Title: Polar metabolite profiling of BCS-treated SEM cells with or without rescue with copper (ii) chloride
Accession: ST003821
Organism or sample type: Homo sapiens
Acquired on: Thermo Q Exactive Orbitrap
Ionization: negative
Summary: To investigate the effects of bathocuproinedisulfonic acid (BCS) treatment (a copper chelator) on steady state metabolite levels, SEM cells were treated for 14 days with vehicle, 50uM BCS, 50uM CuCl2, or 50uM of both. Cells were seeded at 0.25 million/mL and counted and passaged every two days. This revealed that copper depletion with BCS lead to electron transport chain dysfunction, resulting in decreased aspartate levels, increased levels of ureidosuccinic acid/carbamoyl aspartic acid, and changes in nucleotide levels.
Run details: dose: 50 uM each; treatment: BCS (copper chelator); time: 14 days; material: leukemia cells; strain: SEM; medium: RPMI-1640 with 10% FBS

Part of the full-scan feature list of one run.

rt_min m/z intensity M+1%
5.22 170.995 2.5e7 -
5.22 171.988 2.0e7 -
5.22 199.010 2.0e7 -
5.22 394.992 1.9e7 -
5.22 258.094 1.1e7 -
5.22 147.030 6.9e6 -
5.22 197.481 5.9e6 -
5.22 139.985 4.7e6 -
5.22 202.987 4.2e6 -
5.22 138.968 2.9e6 -
5.22 120.999 2.7e6 -
5.22 173.007 2.6e6 -
5.24 258.985 4.5e8 -
5.25 304.978 9.8e6 -
5.25 306.968 6.3e6 -
5.25 241.974 2.4e6 -
5.25 138.942 2.0e6 -
5.27 87.885 2.7e7 -
5.27 87.884 7.7e6 -
5.27 162.002 6.7e6 -
5.27 395.167 5.6e6 -
5.27 88.107 3.6e6 -
5.29 234.969 5.1e6 -
5.29 278.983 4.7e6 -
5.29 198.986 2.9e6 -
5.32 196.979 4.8e7 -
5.32 217.987 1.7e7 -
5.32 155.976 3.3e6 -
5.32 398.802 2.8e6 -
5.34 153.992 9.2e6 -
5.34 257.867 8.2e6 -
5.34 394.749 6.0e6 -
5.34 198.002 4.4e6 -
5.36 258.018 4.2e6 -
5.37 260.988 4.4e7 -
5.37 257.996 2.6e7 -
5.37 216.979 1.3e7 -
5.37 395.172 8.1e6 -
5.37 277.975 7.5e6 -
5.37 82.996 2.9e6 -
5.37 94.996 2.2e6 -
5.37 263.972 2.0e6 -
5.39 395.009 1.5e7 -
5.39 274.980 1.1e7 -
5.39 235.977 3.5e6 -
5.39 258.092 1.1e7 -
5.39 258.004 9.3e6 -
5.39 257.874 7.9e6 -
5.39 277.995 7.9e6 -
5.39 138.991 3.9e6 -
5.39 170.991 3.7e6 -
5.39 189.979 2.2e6 -
5.42 233.982 3.0e7 -
5.42 139.023 4.7e6 -
5.42 184.961 3.8e6 -
5.42 153.989 2.9e6 -
5.42 212.018 2.5e6 -
5.42 307.128 2.0e6 -
5.43 261.980 3.0e7 -
5.44 87.885 2.9e7 -
5.44 394.931 9.9e6 -
5.44 790.867 3.7e6 -
5.44 168.045 2.3e6 -
5.46 169.992 3.5e8 -
5.46 87.997 8.9e6 -
5.46 321.985 8.7e6 -
5.46 201.002 6.8e6 -
5.46 261.974 6.0e6 -
5.46 226.009 4.0e6 -
5.46 138.968 3.0e6 -
5.46 184.023 2.7e6 -
5.46 170.991 2.7e6 -
5.46 138.942 2.1e6 -
5.48 306.949 2.9e6 -
5.49 138.020 5.3e7 -
5.49 155.993 1.6e7 -
5.49 153.992 1.1e7 -
5.49 193.008 1.1e7 -
5.49 151.981 9.7e6 -
5.49 203.995 9.6e6 -
5.49 164.989 3.7e6 -
5.49 218.990 2.9e6 -
5.49 173.007 2.6e6 -
5.49 148.994 2.0e6 -
5.51 395.914 3.4e6 -
5.51 257.981 3.4e9 -
5.51 260.980 4.1e7 -
5.51 231.982 2.5e7 -
5.51 140.982 2.4e7 -
5.51 242.982 2.0e7 -
5.51 352.971 1.4e7 -
5.51 123.986 3.1e6 -
5.51 262.989 2.9e6 -
5.51 263.972 2.3e6 -
5.53 394.945 4.6e7 -
5.54 202.987 3.6e6 -
5.56 258.010 1.2e7 -
5.56 258.098 3.9e6 -
5.56 227.005 2.3e7 11
5.56 106.996 4.8e6 -
5.56 177.979 4.7e6 -
5.58 394.923 1.8e7 -
5.58 110.991 6.6e7 -
5.58 139.989 3.1e7 -
5.58 87.997 9.9e6 -
5.58 168.045 3.0e6 -
5.60 308.981 5.0e7 -
5.60 394.912 1.9e7 -
5.60 394.897 7.0e6 -
5.61 791.946 2.3e8 -
5.61 200.018 2.9e7 17
5.61 794.940 1.6e7 -
5.61 87.884 8.3e6 -
5.61 206.990 4.2e6 -
5.61 88.107 4.1e6 -
5.63 396.961 2.7e8 -
5.63 398.958 9.2e6 -
5.63 394.939 2.6e7 -
5.63 255.981 2.8e6 -
5.63 207.982 2.6e6 -
5.63 398.806 2.5e6 -
5.63 108.003 2.2e6 -
5.65 394.881 3.8e6 -
5.66 153.992 1.1e7 -
5.66 261.995 5.5e6 -
5.66 352.981 3.2e6 -
5.66 200.013 3.0e6 -
5.66 198.986 3.0e6 -
5.66 205.974 2.9e6 -
5.68 262.984 4.4e6 -
5.68 87.885 3.1e7 -
5.68 154.985 1.0e7 -
5.68 123.999 9.3e6 -
5.68 232.993 6.3e6 -
5.68 189.992 5.6e6 -
5.68 391.182 3.3e6 -
5.68 229.016 2.4e6 -
5.71 394.965 3.4e9 17
5.71 790.943 6.3e8 -
5.71 397.964 4.4e7 -
5.71 276.988 4.2e7 -
5.71 351.979 2.2e7 -
5.71 151.981 1.0e7 -
5.71 98.743 7.3e6 -
5.71 212.018 2.7e6 -
5.71 155.976 2.1e6 -
5.73 306.985 5.5e8 13
5.73 153.997 3.3e8 7
5.73 792.940 1.5e8 28
5.73 139.989 2.8e7 -
5.73 87.997 1.0e7 -
5.73 258.094 8.0e6 -
5.73 88.107 4.1e6 -
5.73 154.996 3.1e6 -
5.73 394.744 2.6e6 -
5.75 395.019 1.9e7 -
5.75 395.035 6.7e6 -
5.75 257.871 1.0e7 -
5.75 394.757 8.8e6 -
5.75 135.986 7.9e6 -
5.75 139.023 4.9e6 -
5.75 207.982 3.3e6 -
5.75 124.987 3.0e6 -
5.75 138.942 2.1e6 -
5.78 308.990 8.7e6 -
5.78 258.088 7.6e6 -
5.78 256.974 5.5e6 -
5.78 197.481 5.1e6 -
5.78 243.987 2.7e6 -
5.78 188.984 2.5e6 -
5.78 168.046 2.4e6 -
5.80 257.937 2.6e6 -
5.80 277.991 3.1e6 -
5.80 154.994 2.9e6 -
5.80 229.016 2.3e6 -
5.82 226.009 3.2e6 -
5.83 257.865 4.0e6 -
5.83 214.987 3.5e6 -
5.83 138.968 3.4e6 -
5.83 170.991 2.2e6 -
5.83 120.999 2.1e6 -
5.85 272.002 3.1e6 -
5.85 258.098 3.0e6 -
5.88 75.009 3.9e6 -
5.90 89.024 1.7e7 -
5.90 167.005 4.5e6 -
5.90 94.981 4.1e6 -
5.92 181.992 1.4e7 11
5.92 138.002 8.1e6 -
5.95 394.752 2.9e6 -
6.05 138.002 7.6e6 -
6.07 130.087 6.1e6 7
6.07 380.986 3.1e6 -
6.10 137.105 4.7e6 -
6.17 812.924 2.3e6 -
6.22 255.233 2.0e6 -
6.32 110.991 2.1e6 8
6.41 760.970 3.3e6 -
6.49 758.971 1.8e7 33
6.61 367.007 3.4e6 -
